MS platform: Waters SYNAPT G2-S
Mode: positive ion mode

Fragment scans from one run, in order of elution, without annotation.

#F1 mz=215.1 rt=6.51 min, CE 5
#mz;Height
215.1;100.0
87.6;24.5
159.9;17.8
208.2;14.1
197.7;13.5
182.0;12.6
178.0;12.3
175.1;11.4
159.1;8.3
96.8;7.1
95.5;6.8
132.3;6.8
192.7;6.8
206.0;6.8
139.7;6.4
82.3;6.4
62.0;5.8
97.1;5.5
154.0;5.5
122.8;5.1
69.9;4.6
173.1;4.6

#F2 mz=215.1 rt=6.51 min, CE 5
#mz;Height
215.1;100.0
178.0;6.4
113.0;5.8
202.2;5.8
177.5;5.3
199.1;4.2
79.1;3.6
115.3;3.3

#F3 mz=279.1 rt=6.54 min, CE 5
#mz;Height
279.1;100.0
201.0;38.5
275.5;11.9
239.4;8.1
93.2;8.0
153.2;5.9
196.9;5.1
136.5;4.6
160.2;4.6
220.5;4.3
187.7;4.2
88.2;3.8
157.8;3.8
200.9;3.6
278.9;3.5
151.7;3.3
117.9;3.2
174.1;3.2
194.9;3.2
95.9;3.0
265.9;2.9
277.0;2.8

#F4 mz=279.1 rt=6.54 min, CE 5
#mz;Height
279.1;100.0
201.0;40.6
202.1;8.7
79.4;6.4
222.5;6.4
218.9;5.7
241.4;4.8
58.1;4.8
93.2;4.1
173.1;3.5
61.7;2.6
177.4;2.6
195.4;2.6
236.3;2.6

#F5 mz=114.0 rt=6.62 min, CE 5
#mz;Height
95.2;100.0
59.2;33.3
114.1;30.7
82.0;23.4
114.0;22.7

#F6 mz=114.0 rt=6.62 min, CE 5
#mz;Height
72.9;100.0
52.4;70.9
114.0;42.8
62.2;35.7

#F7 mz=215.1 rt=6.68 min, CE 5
#mz;Height
215.1;100.0
215.4;9.3
57.8;4.9
178.0;4.2
120.4;4.2
83.0;3.9
173.9;3.7
205.8;3.7
152.9;3.1
163.9;3.1
78.3;2.8
203.1;2.3
189.1;2.1
98.4;2.0

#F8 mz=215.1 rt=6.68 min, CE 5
#mz;Height
215.1;100.0
101.2;5.7
215.3;2.8

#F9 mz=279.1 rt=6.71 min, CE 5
#mz;Height
279.1;100.0
201.0;16.6
202.1;12.9
252.8;8.7
198.9;8.1
209.8;7.4
239.4;6.9
100.5;5.6
244.2;5.4
174.1;5.3
218.0;4.9
149.0;4.5
84.1;4.1
122.4;3.4
256.9;3.4
109.6;3.1
225.3;2.7
234.0;2.7

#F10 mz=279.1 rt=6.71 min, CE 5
#mz;Height
279.1;100.0
201.0;64.6
128.4;14.3
173.9;11.4
96.7;10.3
279.4;10.3
181.1;9.7
200.9;7.7
241.9;6.6
163.4;6.0
240.6;5.7
236.8;5.4
151.7;4.9
93.1;4.3
173.0;4.3
194.9;4.3
252.2;4.3

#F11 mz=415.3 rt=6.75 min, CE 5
#mz;Height
410.5;100.0
383.9;69.0
71.4;63.1
415.3;57.1
104.6;47.6
268.4;40.5
236.2;38.1
127.4;36.9
205.3;33.3
221.9;33.3
332.8;33.3
198.9;31.0
150.3;29.8
222.3;28.5
106.9;27.4
397.2;22.6
80.9;20.2
244.8;20.2
52.9;20.0
106.2;19.0
225.7;19.0
231.8;19.0

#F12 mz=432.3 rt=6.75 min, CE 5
#mz;Height
414.3;100.0
127.0;82.5
90.9;75.0
415.3;69.6
401.2;47.5
387.4;43.8
257.4;42.5
251.3;41.3
253.3;36.3
377.3;33.7
93.6;26.2
296.1;26.2
432.3;26.0
255.7;25.0
355.9;23.8
415.3;22.9
263.2;22.5
432.3;21.5
221.5;21.3
314.7;20.0
416.3;20.0
251.4;17.5

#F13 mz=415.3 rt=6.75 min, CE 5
#mz;Height
265.2;100.0
202.8;88.0
144.3;72.0
61.5;64.0
108.1;60.0
355.8;56.0

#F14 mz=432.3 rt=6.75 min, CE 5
#mz;Height
432.3;100.0
409.1;87.2
415.3;85.9
103.1;37.2
221.1;28.2
170.0;24.4
133.1;21.5
327.4;19.2

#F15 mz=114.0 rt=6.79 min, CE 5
#mz;Height
81.6;100.0
111.8;49.2
64.0;41.3
73.0;34.3
76.8;34.3
71.7;28.3

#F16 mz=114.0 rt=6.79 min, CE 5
#mz;Height
72.5;100.0
103.8;48.9
72.9;34.9
78.5;34.9

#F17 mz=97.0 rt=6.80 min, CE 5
#mz;Height
77.4;100.0
72.7;44.6
55.8;29.2

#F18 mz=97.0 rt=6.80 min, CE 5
#mz;Height
97.1;100.0

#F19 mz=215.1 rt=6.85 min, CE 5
#mz;Height
215.1;100.0
154.7;22.1
191.4;17.8
66.9;15.9
215.1;14.3
54.4;13.9
167.8;13.9
161.8;13.5
175.3;12.0
142.9;10.0
115.1;7.7
134.7;7.7
177.5;6.7

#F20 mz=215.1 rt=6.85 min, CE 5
#mz;Height
215.1;100.0
173.1;32.0
155.7;22.8
103.8;11.9
73.1;9.2
175.9;9.2
96.5;8.1

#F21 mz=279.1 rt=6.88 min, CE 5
#mz;Height
279.1;100.0
201.0;82.1
241.9;23.1
256.5;21.7
160.1;12.7
201.3;10.1
160.2;9.0
133.3;8.5
172.3;8.5
173.0;7.3
210.1;7.3
150.3;7.1
178.0;6.8
222.2;6.4
145.8;5.9
159.7;5.9
188.9;5.9
218.4;5.4
207.8;4.5
202.1;3.8
62.5;3.5
114.6;3.5

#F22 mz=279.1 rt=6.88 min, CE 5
#mz;Height
279.1;100.0
201.1;93.2
279.1;74.3
225.8;16.4
225.9;13.7
272.0;13.7
240.9;7.2
279.5;7.2
157.9;6.2
238.8;5.8
145.2;5.1
198.5;4.8

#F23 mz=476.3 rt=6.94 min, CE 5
#mz;Height
308.9;100.0
308.5;71.7
162.8;71.2
476.3;56.7
289.7;42.9
390.9;42.9
429.0;41.3
433.8;39.7
476.3;31.2
459.3;27.7
397.3;22.8
264.7;22.3
330.0;22.3
76.5;21.2
329.2;20.7
142.0;20.1
270.8;19.6
395.6;19.6
75.5;17.8
376.2;17.4
238.6;15.2
173.5;14.1

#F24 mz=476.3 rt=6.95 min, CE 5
#mz;Height
78.7;100.0
340.6;76.8
287.5;66.0
240.1;60.7
333.9;58.9
346.5;58.9
315.9;55.3
476.3;53.6
379.1;48.2
406.3;44.6
161.1;42.8
460.2;42.8
270.9;41.0
367.2;35.7
440.4;35.7
128.8;33.9
396.3;33.9
458.1;33.9
402.8;32.1
176.3;26.8
419.8;26.8
427.9;26.8

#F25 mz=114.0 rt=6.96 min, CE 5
#mz;Height
95.0;100.0
74.9;75.0
77.9;65.4
114.0;63.6
67.8;51.6
73.5;43.2
69.3;38.6

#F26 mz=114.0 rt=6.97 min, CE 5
#mz;Height
73.4;100.0
109.5;31.9
99.0;29.8

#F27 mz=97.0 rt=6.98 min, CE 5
#mz;Height
59.8;100.0
71.2;84.4
93.2;80.0
55.1;35.5

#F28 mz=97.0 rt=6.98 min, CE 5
#mz;Height
97.1;100.0

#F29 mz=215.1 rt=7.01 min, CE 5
#mz;Height
215.1;100.0
118.1;76.3
106.1;48.1
215.1;28.1
142.0;27.2
123.4;24.0
210.3;23.0
96.6;21.9
145.3;20.9
169.2;20.9
146.2;19.9
56.0;17.3
94.4;15.7
102.6;15.7

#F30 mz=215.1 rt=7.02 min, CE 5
#mz;Height
184.0;100.0
215.1;89.6
99.2;70.4
77.0;40.1
85.8;22.7
200.2;22.7
51.5;12.2
124.9;11.6
209.6;11.0
201.0;9.3

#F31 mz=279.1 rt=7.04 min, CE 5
#mz;Height
279.1;100.0
201.0;55.5
143.1;24.2
198.4;18.4
241.9;15.2
253.5;13.1
197.0;12.8
163.8;12.1
155.7;11.9
76.2;7.2
82.7;7.2
203.2;7.2
231.4;7.2
236.9;6.5
86.6;5.4
83.2;5.3
243.9;5.1
279.5;5.1
86.4;4.9
191.9;4.9
239.9;4.7
171.3;4.4

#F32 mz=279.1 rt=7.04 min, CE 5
#mz;Height
279.1;100.0
201.0;40.1
233.9;5.2
165.0;4.2
273.3;2.4
53.6;2.4

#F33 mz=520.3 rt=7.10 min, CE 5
#mz;Height
520.3;100.0
442.0;81.7
333.5;67.3
274.7;63.4
167.9;54.8
357.1;53.8
498.0;45.2
389.0;44.2
182.1;41.3
97.4;40.4
131.2;39.4
477.3;36.5
520.3;33.9
380.1;32.7
409.5;32.7
476.6;31.7
281.0;28.8
154.8;27.9
181.4;27.9
350.5;26.9
435.7;26.9
502.0;26.0

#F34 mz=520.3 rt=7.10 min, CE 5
#mz;Height
86.5;100.0
452.9;49.7
331.0;37.6
219.0;34.9
434.0;30.2
281.5;27.5
409.2;19.5
158.3;16.8
108.8;16.1
503.3;15.4
257.7;14.8
105.8;14.1
246.5;14.1
219.5;13.4
520.3;13.4
100.8;12.8
227.5;12.8
266.9;12.8
131.3;12.0
203.7;11.4
169.8;10.7
235.1;10.7

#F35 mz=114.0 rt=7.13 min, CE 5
#mz;Height
75.7;100.0
90.6;61.0
93.0;53.7
101.4;51.2
51.2;36.6
57.4;36.2

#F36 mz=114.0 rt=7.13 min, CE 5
#mz;Height
60.0;100.0
98.0;62.2
109.3;45.9

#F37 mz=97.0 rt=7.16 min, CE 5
#mz;Height
94.3;100.0
57.0;70.3
94.3;54.1
88.0;51.4
94.1;43.2

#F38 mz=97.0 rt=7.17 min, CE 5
#mz;Height
78.8;100.0

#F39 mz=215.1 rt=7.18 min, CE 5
#mz;Height
151.0;100.0
73.4;31.9
140.2;31.9
153.7;23.5
197.7;13.3
215.1;13.3
165.3;12.6
180.1;12.0
69.2;11.4
198.7;10.8
210.8;10.8
78.7;9.0
102.8;9.0
211.8;9.0
63.3;8.4
108.1;8.4

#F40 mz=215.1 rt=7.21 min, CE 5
#mz;Height
178.0;100.0
214.9;45.9
199.1;42.6
141.0;39.4
141.1;29.4
215.1;27.9
101.4;26.2
85.0;22.9

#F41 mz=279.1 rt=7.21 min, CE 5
#mz;Height
279.1;100.0
201.0;24.5
201.1;12.0
147.4;11.4
223.6;7.3
71.6;6.6
245.5;6.5
212.3;6.4
133.0;5.8
151.1;5.3
211.9;5.1
132.4;4.3
146.7;4.0
202.1;4.0
190.5;3.6
149.0;3.4
172.9;3.4
279.2;3.0
65.6;2.9
96.3;2.8
122.9;2.6
238.4;2.5

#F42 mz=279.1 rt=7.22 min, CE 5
#mz;Height
279.1;100.0
99.9;48.6
201.0;36.0
77.8;12.3
173.1;9.8
228.9;7.8
116.3;4.0
220.9;3.8
222.4;3.8
271.5;3.8
202.0;3.6
251.2;3.1
201.4;2.7
264.9;2.7

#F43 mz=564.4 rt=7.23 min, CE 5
#mz;Height
515.1;100.0
486.8;61.7
349.0;56.0
547.3;51.7
65.4;44.0
99.6;41.8
210.9;41.8
339.0;40.4
372.1;40.4
545.7;39.7
468.9;37.6
375.4;30.5
505.4;27.7
120.0;24.1
137.0;23.4
126.8;22.7
166.8;22.0
250.3;22.0
82.0;20.6
486.4;20.6
379.6;19.9
512.6;18.4

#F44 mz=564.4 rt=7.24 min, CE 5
#mz;Height
286.6;100.0
376.1;79.7
421.6;76.3
262.4;74.6
449.5;74.6
358.5;67.8
392.4;64.5
496.5;62.7
547.3;54.2
564.4;49.2
307.7;42.4
345.5;40.7
456.1;37.3
512.2;37.3
547.8;37.3
332.7;33.9
310.4;32.2
314.2;32.2
386.2;32.2
399.8;32.2
400.6;30.5
526.8;30.5

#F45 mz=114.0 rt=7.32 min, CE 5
#mz;Height
63.7;100.0
63.8;94.1
74.0;76.5
114.0;72.6
54.1;70.6
70.0;45.1
87.2;45.1
79.2;39.2
61.6;31.4
90.7;31.4
72.9;29.4
88.1;29.4
52.8;27.4
84.1;27.4

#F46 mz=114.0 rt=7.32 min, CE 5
#mz;Height
84.2;100.0
106.9;79.6
72.9;35.2

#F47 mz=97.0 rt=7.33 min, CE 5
#mz;Height
51.5;100.0
57.5;73.7
53.2;67.8
67.4;52.6
73.6;39.5

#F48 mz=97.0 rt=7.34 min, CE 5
#mz;Height
58.8;100.0
68.7;70.8
74.3;66.7

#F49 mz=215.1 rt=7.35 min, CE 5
#mz;Height
102.1;100.0
167.1;29.7
215.1;26.0
80.6;19.8
71.4;16.5
101.9;16.0
210.7;14.6
125.2;14.1
78.6;14.1
141.0;12.3
146.7;11.8
203.8;11.3
215.1;11.3
88.9;10.9
151.7;9.9
162.3;9.4
83.1;9.2
65.1;9.0
84.9;9.0
104.9;9.0
167.1;9.0
51.2;8.5

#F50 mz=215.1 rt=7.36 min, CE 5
#mz;Height
215.1;100.0
169.8;92.1
127.9;54.5
147.1;50.0
215.2;50.0
103.3;47.4
133.9;39.5

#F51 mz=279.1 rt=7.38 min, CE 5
#mz;Height
279.1;100.0
69.4;61.9
201.0;20.0
205.0;13.4
248.2;11.0
87.4;10.9
206.3;10.0
231.5;7.7
202.1;7.4
201.1;6.5
232.2;6.4
90.5;5.3
254.6;5.1
67.4;5.0
65.3;4.7
152.0;4.5
126.5;4.1
232.5;4.1
124.2;4.1
124.7;4.0
76.5;3.8
194.6;3.8

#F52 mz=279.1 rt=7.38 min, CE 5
#mz;Height
279.1;100.0
112.2;60.7
138.4;24.7
201.0;19.6
89.9;17.9
189.8;9.9
253.2;6.8
228.1;6.7
269.3;5.8
239.8;4.9
128.9;4.4
272.3;4.2
254.2;3.7
65.8;3.7
279.3;3.6
103.7;3.4
149.4;3.4
131.9;2.8
170.5;2.8
140.2;2.6
173.3;2.3

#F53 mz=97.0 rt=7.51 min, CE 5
#mz;Height
57.1;100.0
89.1;37.3
65.1;19.7
70.4;19.5
87.2;16.9
87.6;16.2
84.1;12.7

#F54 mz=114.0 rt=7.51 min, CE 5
#mz;Height
92.0;100.0
68.5;25.9
100.9;25.3

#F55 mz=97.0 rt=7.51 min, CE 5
#mz;Height
91.5;100.0
65.7;38.6
80.8;28.1

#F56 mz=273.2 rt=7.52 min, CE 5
#mz;Height
240.7;100.0
89.3;83.8
209.7;55.9
273.2;41.9
171.0;40.2
229.0;39.7
198.8;33.5
174.2;33.0
253.4;27.4
216.3;22.9
233.0;22.9
253.0;22.9
262.9;22.9
114.6;22.3
273.2;21.7
62.1;20.1
218.4;19.0
69.3;17.2
160.5;16.8
88.4;16.2
170.3;16.2
228.1;16.2

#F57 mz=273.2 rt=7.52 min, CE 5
#mz;Height
273.2;100.0
137.3;35.2
192.8;12.2
265.6;12.2
121.0;11.7
157.9;9.3
86.3;8.6
270.0;7.3

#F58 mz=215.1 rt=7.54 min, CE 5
#mz;Height
190.7;100.0
68.1;74.8
108.8;64.3
91.3;59.0
98.6;59.0
184.1;56.8
128.0;55.8
94.9;52.6
151.1;45.3
186.0;42.1
187.3;42.1
113.8;38.9
201.0;37.9
128.1;32.6
153.7;31.6
156.9;29.5
149.2;28.4
77.0;27.4
190.4;27.4
205.7;27.4
178.3;26.3
200.7;24.2

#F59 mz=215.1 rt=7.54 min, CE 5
#mz;Height
65.1;100.0
215.1;100.0
126.9;98.3
126.4;75.9
167.8;68.9
156.0;67.2
143.2;48.3
150.8;48.3
189.4;37.9
116.9;31.0
127.1;29.3
162.2;27.6
215.0;24.1

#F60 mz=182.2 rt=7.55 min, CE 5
#mz;Height
138.2;100.0
182.2;77.7
174.2;25.4
129.5;23.4
145.2;20.6
50.1;19.0
103.5;19.0
142.5;16.3
139.5;15.5
168.4;11.9
142.2;11.5
156.1;11.5
100.3;10.3
135.3;10.3
138.4;10.3
140.9;10.3
176.3;10.3
86.7;9.9
116.3;9.9
156.2;9.9
105.1;9.1
64.3;8.7

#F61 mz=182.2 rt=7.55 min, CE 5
#mz;Height
182.2;100.0
54.4;79.1
155.1;73.1
178.5;59.7
175.9;58.2
98.1;53.7
74.6;41.8
119.2;40.3
112.0;37.3
112.7;28.4
126.1;28.4
148.0;25.4
176.8;25.4
113.8;22.4

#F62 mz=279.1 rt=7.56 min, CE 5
#mz;Height
279.1;100.0
201.1;28.6
202.7;23.8
168.4;19.7
137.7;14.0
247.3;13.1
272.9;11.4
263.4;11.2
221.9;9.2
264.6;9.2
136.2;8.7
182.7;8.3
164.4;7.5
201.0;7.2
81.2;7.1
235.0;6.9
202.1;6.9
186.8;6.6
179.2;5.9
232.0;5.9
273.7;5.9
175.7;5.5

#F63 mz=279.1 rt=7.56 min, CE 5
#mz;Height
279.1;100.0
201.0;38.2
245.4;7.9
252.8;6.6
258.5;6.4
248.6;5.7
114.9;5.0
65.3;4.9
58.7;4.7
59.8;4.4
261.7;4.4
259.1;3.7
195.9;3.2
202.3;3.2
252.1;3.2
266.5;3.2
238.8;3.0
244.4;3.0
250.3;3.0
96.8;2.9
279.0;2.9
136.9;2.5
